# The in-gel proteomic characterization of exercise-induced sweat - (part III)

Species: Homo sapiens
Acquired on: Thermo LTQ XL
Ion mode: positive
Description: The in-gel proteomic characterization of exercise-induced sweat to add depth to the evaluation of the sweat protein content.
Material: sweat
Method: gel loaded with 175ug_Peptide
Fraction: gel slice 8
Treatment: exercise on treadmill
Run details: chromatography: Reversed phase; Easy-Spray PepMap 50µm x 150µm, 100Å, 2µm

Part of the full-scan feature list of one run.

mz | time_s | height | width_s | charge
1039.808 | 2777 | 1.3e4 | 168 | -
1110.981 | 2786 | 1.4e4 | 84 | -
928.153 | 2795 | 2.3e4 | 112 | -
1092.572 | 2795 | 1.8e4 | 112 | -
1069.073 | 2795 | 1.4e4 | 47 | -
1117.582 | 2795 | 1.4e4 | 94 | -
1167.363 | 2795 | 1.3e4 | 84 | -
1127.331 | 2795 | 1.3e4 | 66 | -
1102.574 | 2795 | 1.3e4 | 103 | -
1394.973 | 2805 | 1.3e4 | 66 | -
1118.981 | 2814 | 2.3e4 | 94 | -
1119.381 | 2814 | 1.7e4 | 198 | -
1119.180 | 2824 | 2.4e4 | 66 | -
359.171 | 2824 | 1.6e4 | 113 | -
657.235 | 2833 | 1.8e5 | 38 | -
366.140 | 2833 | 1.0e5 | 38 | -
1488.340 | 2833 | 4.7e4 | 28 | 3
1201.621 | 2833 | 3.1e4 | 104 | -
1202.122 | 2833 | 2.2e4 | 84 | -
1122.379 | 2833 | 1.8e4 | 47 | -
1201.874 | 2833 | 1.6e4 | 152 | -
1395.227 | 2833 | 1.4e4 | 75 | -
1140.095 | 2843 | 2.9e4 | 56 | 2
1205.623 | 2843 | 1.4e4 | 84 | -
1201.374 | 2870 | 2.7e4 | 85 | 1
1243.145 | 2870 | 1.6e4 | 57 | -
401.240 | 2880 | 2.2e4 | 38 | -
1171.118 | 2880 | 1.5e4 | 57 | -
1113.184 | 3172 | 1.2e4 | 15 | -
1112.983 | 3174 | 1.4e4 | 19 | -
427.246 | 3201 | 3.1e4 | 19 | -
1019.481 | 3252 | 1.4e4 | 17 | 1
517.133 | 3316 | 4.1e4 | 14 | 1
609.388 | 3351 | 1.4e4 | 9 | -
455.225 | 3374 | 1.7e4 | 13 | -
427.246 | 3389 | 4.8e4 | 31 | 1
369.243 | 3389 | 3.1e4 | 17 | 1
422.290 | 3392 | 2.5e4 | 19 | 1
351.232 | 3392 | 1.5e4 | 17 | 1
429.261 | 3413 | 5.3e5 | 38 | 1
353.248 | 3413 | 4.4e5 | 29 | 1
424.306 | 3413 | 3.0e5 | 29 | 1
371.258 | 3413 | 1.9e5 | 29 | 1
389.269 | 3413 | 1.4e5 | 29 | 1
487.220 | 3413 | 4.9e4 | 29 | -
445.226 | 3413 | 4.1e4 | 29 | -
433.233 | 3413 | 3.5e4 | 29 | -
463.237 | 3413 | 3.1e4 | 35 | -
514.239 | 3413 | 2.4e4 | 35 | -
503.185 | 3413 | 1.9e4 | 35 | -
569.214 | 3413 | 1.9e4 | 35 | -
489.217 | 3413 | 1.7e4 | 35 | -
443.188 | 3413 | 1.7e4 | 29 | -
519.157 | 3413 | 1.6e4 | 26 | -
493.200 | 3413 | 1.3e4 | 26 | -
687.183 | 3413 | 1.3e4 | 35 | -
486.252 | 3413 | 1.2e4 | 26 | -
455.225 | 3421 | 2.7e4 | 26 | 1
435.235 | 3421 | 2.7e4 | 35 | -
407.280 | 3430 | 4.1e4 | 27 | 1
451.243 | 3430 | 2.3e4 | 39 | -
517.133 | 3430 | 1.8e4 | 39 | 1
391.210 | 3470 | 1.5e4 | 23 | -
668.460 | 3471 | 3.6e4 | 19 | -
457.256 | 3471 | 1.4e4 | 19 | -
455.225 | 3480 | 2.4e4 | 27 | -
374.194 | 3480 | 2.2e4 | 18 | -
686.471 | 3480 | 2.1e4 | 43 | 1
404.276 | 3480 | 2.0e4 | 27 | -
485.333 | 3480 | 1.4e4 | 27 | -
555.241 | 3488 | 1.7e4 | 25 | -
353.230 | 3488 | 1.5e4 | 43 | -
351.215 | 3488 | 1.2e4 | 51 | -
364.270 | 3488 | 1.2e4 | 42 | -
422.291 | 3496 | 5.6e5 | 25 | -
427.246 | 3496 | 1.8e5 | 51 | -
351.232 | 3496 | 1.7e5 | 33 | -
369.243 | 3496 | 1.6e5 | 33 | 1
355.264 | 3505 | 1.6e7 | 26 | -
415.233 | 3505 | 1.6e4 | 34 | -
393.287 | 3522 | 1.7e5 | 36 | -
398.241 | 3522 | 9.0e4 | 37 | -
625.392 | 3560 | 5.9e4 | 39 | 1
581.365 | 3560 | 4.8e4 | 29 | -
537.339 | 3560 | 3.4e4 | 39 | -
669.418 | 3570 | 5.5e4 | 39 | 1
713.444 | 3570 | 3.1e4 | 39 | 1
757.470 | 3570 | 1.6e4 | 39 | 1
441.298 | 3609 | 1.6e4 | 102 | 1
381.280 | 3647 | 3.9e4 | 37 | 1
1390.729 | 3663 | 1.3e4 | 26 | 2
1116.182 | 3672 | 1.2e4 | 56 | -
1116.382 | 3682 | 1.3e4 | 50 | -
393.298 | 3692 | 2.2e4 | 52 | 1
779.369 | 3692 | 1.5e4 | 58 | 1
878.437 | 3696 | 1.8e4 | 63 | 1
1115.982 | 3696 | 1.7e4 | 56 | -
